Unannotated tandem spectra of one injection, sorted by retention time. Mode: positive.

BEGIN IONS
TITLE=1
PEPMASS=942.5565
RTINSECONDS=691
158.9659 29
226.9515 100
294.9347 8
362.9190 6
670.6147 19
671.6223 7
808.4436 5
808.4858 8
810.5094 8
810.6047 4
END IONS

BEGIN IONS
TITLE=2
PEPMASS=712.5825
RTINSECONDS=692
226.9500 8
258.9565 5
304.9598 5
339.1707 7
373.2151 8
644.5990 100
645.5049 8
645.6024 46
646.5981 17
END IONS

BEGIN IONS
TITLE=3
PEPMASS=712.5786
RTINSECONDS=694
158.9586 8
226.9523 11
260.0707 6
644.4547 9
644.4982 10
644.5908 100
645.4543 6
645.5159 8
645.6008 55
646.6057 11
END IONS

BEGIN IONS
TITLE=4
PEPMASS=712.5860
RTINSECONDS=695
158.9613 7
226.9499 11
644.4915 12
644.5880 100
645.5233 12
645.5972 30
646.5471 5
646.6010 7
END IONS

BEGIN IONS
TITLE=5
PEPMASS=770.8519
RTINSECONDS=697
158.9651 19
164.0082 6
226.9498 100
227.9449 7
294.9395 7
362.9229 18
430.9148 7
629.4669 4
727.4669 5
END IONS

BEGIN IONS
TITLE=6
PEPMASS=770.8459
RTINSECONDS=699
158.9649 26
164.0047 7
226.9487 100
294.9335 8
362.9240 14
430.9049 10
727.4601 6
728.4744 5
END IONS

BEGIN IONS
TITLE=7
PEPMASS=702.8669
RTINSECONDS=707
158.9653 19
184.0741 81
185.0751 4
226.9513 100
227.9565 5
294.9432 4
362.9252 14
430.9103 5
END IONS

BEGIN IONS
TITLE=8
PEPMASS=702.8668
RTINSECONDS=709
125.0009 4
158.9638 26
184.0725 100
185.0749 6
226.9511 100
227.9526 6
294.9384 10
362.9157 10
END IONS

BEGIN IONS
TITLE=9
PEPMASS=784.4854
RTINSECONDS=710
146.9816 18
164.0041 21
167.9805 33
184.0710 100
226.9479 34
349.2068 24
463.2055 18
463.2281 20
645.4678 27
784.4851 88
END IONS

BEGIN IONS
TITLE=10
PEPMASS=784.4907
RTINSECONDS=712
146.9816 22
164.0104 21
167.9803 27
184.0743 100
185.9847 17
226.9527 51
301.2075 20
463.2296 19
528.2495 16
645.4838 23
END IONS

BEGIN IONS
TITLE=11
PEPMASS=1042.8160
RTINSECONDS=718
226.9510 100
294.9341 13
362.9205 60
430.9099 52
498.8914 20
566.8714 13
634.8735 11
702.8232 10
702.8695 7
725.5386 7
END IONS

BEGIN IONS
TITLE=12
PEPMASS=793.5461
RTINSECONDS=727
146.9806 24
164.0115 19
184.0728 100
226.9536 23
542.4822 84
543.4889 28
666.4810 91
667.4868 32
725.5590 55
726.5598 37
END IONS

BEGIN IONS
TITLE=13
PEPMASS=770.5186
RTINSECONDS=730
120.9662 50
164.0103 67
184.0716 62
226.9494 70
279.2652 48
625.5265 54
626.5233 52
629.4976 50
727.4683 100
728.4724 36
END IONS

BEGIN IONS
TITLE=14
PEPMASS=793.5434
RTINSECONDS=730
146.9823 24
164.0097 24
184.0735 79
542.4926 94
543.4973 28
666.4902 100
667.4874 37
725.5615 74
726.5582 30
753.4843 17
END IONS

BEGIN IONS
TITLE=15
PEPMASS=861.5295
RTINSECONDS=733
146.9834 19
226.9473 31
542.4879 84
543.4948 38
666.4833 90
667.4836 38
725.5581 100
726.5539 34
727.5720 11
792.4946 21
END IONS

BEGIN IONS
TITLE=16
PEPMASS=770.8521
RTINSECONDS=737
158.9639 14
164.0059 4
184.0730 7
200.9499 5
226.9513 100
362.9239 17
430.9114 10
END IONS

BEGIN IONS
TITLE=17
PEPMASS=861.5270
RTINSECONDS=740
146.9819 26
200.9552 17
226.9507 16
542.4885 68
543.5001 21
666.4766 100
667.4821 29
668.4966 15
725.5551 75
726.5602 39
END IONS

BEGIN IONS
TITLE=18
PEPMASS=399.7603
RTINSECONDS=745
131.9796 7
133.9765 12
184.0729 100
214.9404 7
232.9521 6
256.0014 59
264.2640 8
274.0121 22
328.1863 6
367.1916 10
END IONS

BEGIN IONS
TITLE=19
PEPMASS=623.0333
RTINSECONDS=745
393.9636 23
413.9780 18
415.9651 12
455.9838 24
475.9890 23
477.9893 39
540.0009 100
541.0104 17
558.0206 35
623.0350 93
END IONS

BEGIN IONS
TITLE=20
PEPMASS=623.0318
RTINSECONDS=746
351.9622 13
393.9655 26
413.9778 19
415.9663 14
455.9857 25
475.9987 25
477.9881 53
540.0035 100
558.0135 44
623.0340 95
END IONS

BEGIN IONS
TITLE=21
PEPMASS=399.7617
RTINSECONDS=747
115.9578 11
133.9683 16
151.9820 13
184.0733 100
214.9451 8
256.0034 62
264.2632 16
274.0090 40
328.1952 10
370.2383 7
END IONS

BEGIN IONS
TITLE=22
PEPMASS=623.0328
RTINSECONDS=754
331.9525 15
393.9679 23
413.9794 15
415.9708 16
455.9867 22
475.9936 27
477.9904 48
540.0060 100
558.0167 32
623.0342 91
END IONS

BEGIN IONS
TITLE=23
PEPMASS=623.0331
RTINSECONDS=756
331.9559 13
393.9691 26
413.9735 15
415.9731 17
455.9879 21
475.9922 25
477.9904 42
540.0063 100
558.0192 40
623.0312 91
END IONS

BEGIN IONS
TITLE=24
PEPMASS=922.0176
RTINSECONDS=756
296.9230 5
301.1435 18
483.1663 6
610.6616 6
644.0125 6
656.9669 5
711.9359 5
766.5601 6
922.0134 100
END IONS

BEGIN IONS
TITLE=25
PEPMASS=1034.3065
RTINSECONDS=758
175.0257 7
189.0132 6
301.1068 7
301.1474 7
413.1593 8
413.1900 11
413.2643 100
414.2617 36
454.2933 7
622.0273 12
END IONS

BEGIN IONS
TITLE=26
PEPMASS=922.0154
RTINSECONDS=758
160.9695 5
294.9511 5
301.1312 10
622.0010 7
922.0134 100
END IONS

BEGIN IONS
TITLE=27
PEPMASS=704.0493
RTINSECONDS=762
184.0332 8
184.0734 100
185.0738 6
644.0161 83
645.0095 17
END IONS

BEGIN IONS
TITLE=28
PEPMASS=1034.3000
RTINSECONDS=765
301.1425 17
413.1814 6
413.2678 100
414.2178 9
414.2665 19
415.2693 12
853.7429 4
END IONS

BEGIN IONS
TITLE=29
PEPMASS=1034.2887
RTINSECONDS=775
189.0057 5
301.1443 9
413.1950 11
413.2649 100
414.2382 12
414.2700 26
415.2673 9
END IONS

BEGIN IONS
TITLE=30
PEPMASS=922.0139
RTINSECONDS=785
275.1247 3
301.1170 4
301.1435 5
622.0468 4
789.9592 4
922.0237 100
END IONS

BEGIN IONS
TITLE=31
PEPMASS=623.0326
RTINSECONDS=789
393.9703 24
413.9735 13
415.9699 13
455.9896 19
475.9937 21
477.9909 39
540.0062 100
541.0093 13
558.0177 32
623.0328 92
END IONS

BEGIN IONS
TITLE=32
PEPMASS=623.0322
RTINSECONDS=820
331.9503 12
393.9711 22
413.9769 14
415.9699 14
455.9880 21
475.9937 24
477.9879 42
540.0063 97
558.0175 34
623.0328 100
END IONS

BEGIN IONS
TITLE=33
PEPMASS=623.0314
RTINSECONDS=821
331.9519 13
393.9698 20
415.9745 14
455.9865 18
475.9909 23
477.9895 38
540.0067 95
541.0094 13
558.0161 31
623.0320 100
END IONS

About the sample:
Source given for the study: animalia
Mass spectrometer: maXis
Preparation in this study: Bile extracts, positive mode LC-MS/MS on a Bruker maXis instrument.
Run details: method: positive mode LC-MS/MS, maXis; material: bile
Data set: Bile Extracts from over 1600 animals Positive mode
